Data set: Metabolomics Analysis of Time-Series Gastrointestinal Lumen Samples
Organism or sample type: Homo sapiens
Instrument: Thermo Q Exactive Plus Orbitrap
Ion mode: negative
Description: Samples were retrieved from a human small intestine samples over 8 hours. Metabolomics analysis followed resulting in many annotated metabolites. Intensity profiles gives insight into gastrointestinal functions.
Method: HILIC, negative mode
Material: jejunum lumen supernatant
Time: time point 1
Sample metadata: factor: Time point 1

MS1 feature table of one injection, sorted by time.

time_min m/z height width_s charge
13.28 96.9680 1.0e5 2 -
13.29 92.9264 2.4e5 2 -
13.29 146.9371 2.4e5 5 -
13.29 140.9844 6.1e4 1 -
13.30 102.9472 8.8e4 3 -
13.31 102.9552 3.1e5 3 -
13.32 92.9264 2.6e5 1 -
13.32 116.9269 2.6e5 2 -
13.32 128.8765 6.2e4 29 -
13.33 102.9552 3.2e5 3 -
13.33 116.9269 2.7e5 2 -
13.33 92.9264 2.6e5 2 -
13.34 65.0129 1.2e5 2 -
13.34 104.9523 1.1e5 22 -
13.34 119.9454 7.4e4 4 -
13.34 140.9845 6.5e4 2 -
13.36 146.9370 2.3e5 1 -
13.36 92.9264 2.5e5 1 -
13.37 87.0072 6.3e4 2 -
13.37 61.9868 1.8e5 24 -
13.37 89.0228 2.9e5 14 -
13.37 146.9371 2.2e5 8 -
13.37 102.9472 7.7e4 4 -
13.38 102.9552 3.3e5 4 -
13.38 94.9235 1.8e5 1 -
13.40 94.9235 1.9e5 1 -
13.40 96.9680 9.6e4 3 -
13.40 116.0238 6.8e4 16 1
13.40 92.9264 2.8e5 4 -
13.40 100.9320 7.2e4 16 -
13.43 94.9235 2.0e5 2 -
13.43 116.9269 3.1e5 5 -
13.43 96.9680 9.2e4 2 -
13.44 87.0072 6.2e4 5 -
13.44 101.0228 5.2e4 19 -
13.45 75.0072 7.7e4 13 -
13.45 119.9454 7.4e4 1 -
13.45 140.9845 6.7e4 6 -
13.45 100.9320 7.9e4 3 -
13.46 94.9235 1.9e5 3 -
13.46 102.9472 7.9e4 28 -
13.47 119.9454 7.4e4 1 -
13.47 132.8663 3.2e5 18 -
13.47 102.9552 3.0e5 6 -
13.47 92.9264 2.7e5 2 -
13.48 96.9680 8.5e4 2 -
13.48 87.0072 6.6e4 1 -
13.48 164.8353 3.5e5 1 -
13.49 115.9191 6.8e4 20 -
13.49 65.0130 1.4e5 9 -
13.49 119.9454 7.8e4 1 -
13.52 116.9269 3.4e5 5 -
13.52 119.9454 8.4e4 7 -
13.53 75.0072 7.7e4 23 -
13.53 116.9269 3.6e5 1 -
13.53 94.9235 1.9e5 1 -
13.54 65.0130 1.5e5 3 1
13.55 164.8346 3.5e5 6 1
13.55 102.9552 3.0e5 2 -
13.55 92.9264 2.9e5 2 -
13.55 94.9235 2.0e5 2 -
13.55 146.9371 1.9e5 3 -
13.58 140.9845 7.6e4 10 -
13.58 102.9552 3.0e5 9 -
13.58 92.9264 2.9e5 1 -
13.58 96.9680 8.2e4 25 -
13.60 92.9264 2.7e5 2 -
13.60 94.9236 1.8e5 1 -
13.60 87.0072 6.7e4 15 -
13.61 146.9371 1.8e5 6 -
13.61 116.9269 3.9e5 4 -
13.62 119.9454 8.0e4 2 -
13.62 133.0127 6.7e4 53 -
13.62 94.9235 2.0e5 1 -
13.62 96.9585 6.6e4 35 -
13.63 115.9191 8.7e4 8 -
13.63 116.0238 6.7e4 15 -
13.63 65.0130 1.5e5 4 -
13.63 92.9264 3.0e5 1 -
13.64 140.9844 6.7e4 1 -
13.65 92.9264 3.0e5 2 -
13.65 65.0130 1.5e5 2 -
13.66 116.9269 4.1e5 4 -
13.66 94.9235 2.1e5 2 -
13.66 115.9191 9.2e4 3 -
13.67 104.9523 9.7e4 26 -
13.67 92.9264 2.9e5 1 -
13.68 116.0238 6.4e4 4 -
13.69 94.9235 2.0e5 2 -
13.69 146.9371 1.6e5 26 -
13.70 92.9264 3.0e5 1 -
13.71 94.9235 2.1e5 3 -
13.72 92.9264 3.0e5 2 -
13.73 115.9191 1.1e5 4 -
13.74 132.8665 2.5e5 1 -
13.74 116.0238 5.5e4 2 -
13.74 92.9264 3.0e5 1 -
13.75 87.0072 6.5e4 6 -
13.75 140.9845 7.8e4 8 -
13.76 115.9191 1.1e5 1 -
13.76 116.9269 4.5e5 3 -
13.76 102.9552 2.7e5 5 -
13.79 115.9191 1.2e5 2 -
13.79 116.9269 4.6e5 2 -
13.79 92.9264 3.0e5 2 -
13.81 92.9264 2.9e5 1 -
13.81 102.9552 2.6e5 5 -
13.82 119.9454 8.8e4 14 -
13.82 94.9235 2.1e5 2 -
13.85 92.9264 3.0e5 3 -
13.85 94.9235 2.1e5 2 -
13.86 116.9269 5.1e5 5 -
13.86 117.9271 6.0e4 33 1
13.86 87.0072 5.9e4 2 -
13.87 140.9845 8.2e4 2 -
13.88 92.9264 3.1e5 1 -
13.88 61.9868 2.3e5 27 -
13.89 116.9269 5.1e5 1 -
13.89 87.0072 6.2e4 1 -
13.89 132.8663 2.5e5 1 -
13.90 94.9235 2.1e5 1 -
13.91 126.8794 5.2e4 19 -
13.92 92.9264 3.0e5 2 -
13.93 94.9235 2.0e5 2 -
13.94 116.9269 5.4e5 3 -
13.94 92.9264 3.4e5 2 -
13.95 89.0228 2.8e5 3 -
13.95 90.9320 5.1e4 14 -
13.98 116.9269 5.4e5 1 -
13.98 132.8663 2.4e5 5 -
13.99 92.9264 3.0e5 2 -
14.02 92.9264 3.0e5 1 -
14.02 94.9235 2.2e5 7 -
14.04 92.9264 3.1e5 1 -
14.04 102.9552 2.2e5 5 -
14.04 132.8663 2.2e5 3 -
14.04 87.0072 6.9e4 12 -
14.05 100.9320 2.9e5 17 -
14.06 92.9264 3.1e5 1 -
14.07 162.8376 5.2e5 3 -
14.07 133.0127 6.9e4 10 -
14.08 94.9236 2.0e5 1 -
14.08 119.9454 9.2e4 11 -
14.08 117.9271 7.3e4 12 -
14.09 92.9264 3.3e5 2 -
14.10 132.8663 2.2e5 3 -
14.10 87.0072 5.6e4 1 -
14.10 94.9235 2.2e5 2 -
14.11 162.8376 5.0e5 3 -
14.12 94.9235 2.2e5 3 -
14.12 104.9523 7.5e4 3 -
14.13 115.9191 2.4e5 16 -
14.13 75.0072 7.7e4 23 -
14.13 92.9264 3.2e5 2 -
14.14 104.9523 6.9e4 2 -
14.14 132.8663 2.2e5 3 -
14.14 102.9552 2.0e5 19 -
14.14 119.9454 8.3e4 3 -
14.15 132.8663 2.0e5 1 -
14.16 92.9264 3.3e5 2 -
14.18 104.9523 6.7e4 2 -
14.18 94.9235 2.3e5 3 -
14.18 119.9454 8.6e4 4 -
14.18 92.9264 3.4e5 2 -
14.19 87.0072 6.2e4 1 -
14.19 94.9235 2.4e5 4 -
14.21 104.9523 7.1e4 5 -
14.21 89.0228 3.0e5 4 -
14.21 132.8663 2.0e5 1 -
14.21 115.9191 3.1e5 4 -
14.22 100.9320 4.5e5 4 -
14.22 162.8376 4.0e5 4 -
14.23 132.8665 1.9e5 1 -
14.23 112.9841 5.2e5 1 -
14.23 89.0228 3.1e5 4 -
14.24 87.0072 6.9e4 2 -
14.25 92.9264 3.5e5 2 -
14.25 115.9191 3.2e5 2 -
14.25 94.9235 2.3e5 2 -
14.26 100.9320 5.0e5 2 -
14.26 87.0072 6.5e4 2 -
14.27 115.9191 3.6e5 1 -
14.27 92.9264 3.4e5 1 -
14.28 100.9320 5.3e5 1 -
14.29 87.0072 6.9e4 1 -
14.29 104.9523 6.1e4 6 -
14.30 89.0228 3.4e5 3 -
14.30 94.9235 2.6e5 3 -
14.30 112.9840 5.4e5 3 -
14.30 92.9264 3.7e5 4 -
14.30 119.9454 1.1e5 9 -
14.30 75.0072 7.8e4 6 -
14.32 115.9191 4.0e5 3 -
14.32 94.9235 2.4e5 5 -
14.33 144.9219 2.1e5 15 -
14.33 162.8376 2.8e5 2 -
14.35 115.9191 4.4e5 2 -
14.36 116.0238 8.2e4 39 1
14.36 144.9219 2.3e5 2 -
14.37 112.9840 5.2e5 2 -
14.37 89.0228 3.2e5 4 -
14.38 92.9264 3.7e5 2 -
14.38 94.9235 2.6e5 1 -
14.38 132.8662 1.9e5 1 -
14.38 87.0072 6.5e4 6 -
14.39 119.9454 8.8e4 1 -
14.39 132.8663 1.9e5 6 -
14.39 94.9235 2.7e5 1 -
14.40 94.9235 2.5e5 5 -
14.40 101.9322 1.1e5 11 -
14.40 115.9191 5.2e5 2 -
14.40 65.0130 2.8e5 33 -
14.40 144.9219 2.5e5 2 -
14.41 112.9841 4.8e5 2 -
14.41 92.9264 3.8e5 2 -
14.42 119.9454 9.7e4 5 -
14.42 85.0028 6.6e4 33 -
14.42 75.0072 8.4e4 7 -
14.44 92.9264 3.6e5 1 -
14.44 84.0075 6.9e4 5 -
14.45 101.9321 1.2e5 1 1
14.45 133.0127 7.6e4 25 -
14.46 112.9840 5.0e5 12 -
14.47 85.0028 7.0e4 7 -
14.49 101.9322 1.5e5 4 -
14.49 65.0130 2.6e5 4 -
14.49 132.8663 1.8e5 3 -
14.51 92.9264 3.8e5 3 -
14.52 94.9235 2.6e5 4 -
14.53 101.9322 1.7e5 2 -
14.54 102.9552 1.2e5 1 -
14.54 117.9271 1.1e5 33 -
14.55 92.9264 3.8e5 1 -
14.55 84.0075 2.0e5 7 1
14.55 132.8663 1.8e5 5 -
14.56 102.9552 1.2e5 4 -
14.57 94.9235 2.6e5 5 -
14.57 65.0130 2.5e5 9 -
14.58 92.9264 3.6e5 4 -
14.58 84.0075 1.2e5 1 -
14.59 119.9454 7.6e4 8 -
14.60 84.0075 9.6e4 1 -
14.61 89.0228 3.7e5 15 -
14.62 102.9552 1.1e5 2 -
14.62 94.9235 2.3e5 1 -
14.63 144.9219 5.4e5 14 -
14.64 96.9585 9.9e4 19 -
14.64 87.0072 8.6e4 13 -
14.65 84.0075 1.9e5 7 1
14.65 132.8663 1.7e5 5 -
14.66 102.9552 1.0e5 1 -
14.66 75.0072 8.5e4 17 -
14.66 85.0028 7.0e4 4 -
14.66 92.9264 3.6e5 3 -
14.66 94.9235 2.4e5 5 -
14.68 92.9264 3.5e5 2 -
14.69 94.9235 2.6e5 1 -
14.69 116.9193 1.4e5 3 -
14.69 113.9246 5.6e4 14 -
14.69 112.9840 4.6e5 3 -
14.69 102.9552 1.2e5 2 -
14.69 117.9271 1.1e5 4 -
14.70 85.0028 7.3e4 1 -
14.70 134.8933 1.6e5 1 -
14.71 92.9264 3.4e5 1 -
14.71 133.0127 8.8e4 7 -
14.71 112.9840 4.4e5 5 -
14.71 113.9246 7.1e4 2 -
14.72 92.9264 3.5e5 1 -
14.72 94.9235 2.4e5 2 -
14.72 96.9585 9.8e4 1 -
14.73 96.9585 1.2e5 3 -
14.74 101.9322 2.7e5 10 -
14.74 94.9235 2.5e5 3 -
14.74 98.9376 1.1e5 16 -
14.75 92.9264 3.7e5 2 -
14.76 65.0129 3.0e5 10 -
14.76 85.0028 7.9e4 3 -
14.76 134.8933 1.9e5 1 -
14.76 102.9552 9.0e4 1 -
14.76 116.9193 1.5e5 2 -
14.76 87.0072 7.6e4 9 -
14.77 116.9193 1.5e5 3 -
14.77 98.9376 1.1e5 2 -
14.78 119.9454 7.5e4 4 -
14.79 98.9376 1.2e5 3 -
14.79 119.9454 8.0e4 3 -
14.82 92.9264 3.4e5 3 -
14.82 134.8930 2.1e5 1 -
14.82 96.9585 1.4e5 5 -
14.82 116.9193 1.4e5 2 -
14.82 102.9552 8.7e4 2 -
14.83 116.0238 1.1e5 9 -
14.84 134.8930 2.2e5 2 -
14.85 118.9226 9.3e4 8 -
14.86 94.9235 2.4e5 6 -
14.86 89.0228 3.7e5 6 -
14.87 102.9552 9.5e4 3 -
14.87 75.0072 8.9e4 7 -
14.87 116.9193 1.7e5 3 -
14.87 99.9242 1.1e5 3 -
14.87 96.9585 1.0e5 1 -
14.88 112.9841 4.0e5 2 -
14.88 89.0229 2.9e5 1 -
14.89 65.0129 2.9e5 5 -
14.89 85.0028 9.1e4 2 -
14.90 98.9376 1.2e5 3 -
14.91 85.0028 7.4e4 2 -
14.91 92.9264 3.5e5 3 -
14.91 94.9235 2.5e5 4 -
14.91 134.8931 2.3e5 4 -
14.93 92.9264 3.1e5 1 -
14.93 102.9552 8.8e4 2 -
14.93 117.9271 1.0e5 3 -
14.94 89.0228 3.7e5 2 -
14.94 132.8663 1.6e5 16 -
14.95 92.9264 3.2e5 3 -
14.96 112.9840 4.5e5 6 -
14.96 134.8931 2.3e5 2 -
14.96 119.9454 9.3e4 7 -
14.96 102.9552 8.3e4 1 -
14.97 116.9193 1.7e5 2 -
14.97 89.0228 3.1e5 1 -
14.98 101.9322 3.5e5 8 -
14.98 92.9264 3.2e5 2 -
14.99 102.9552 8.6e4 2 -
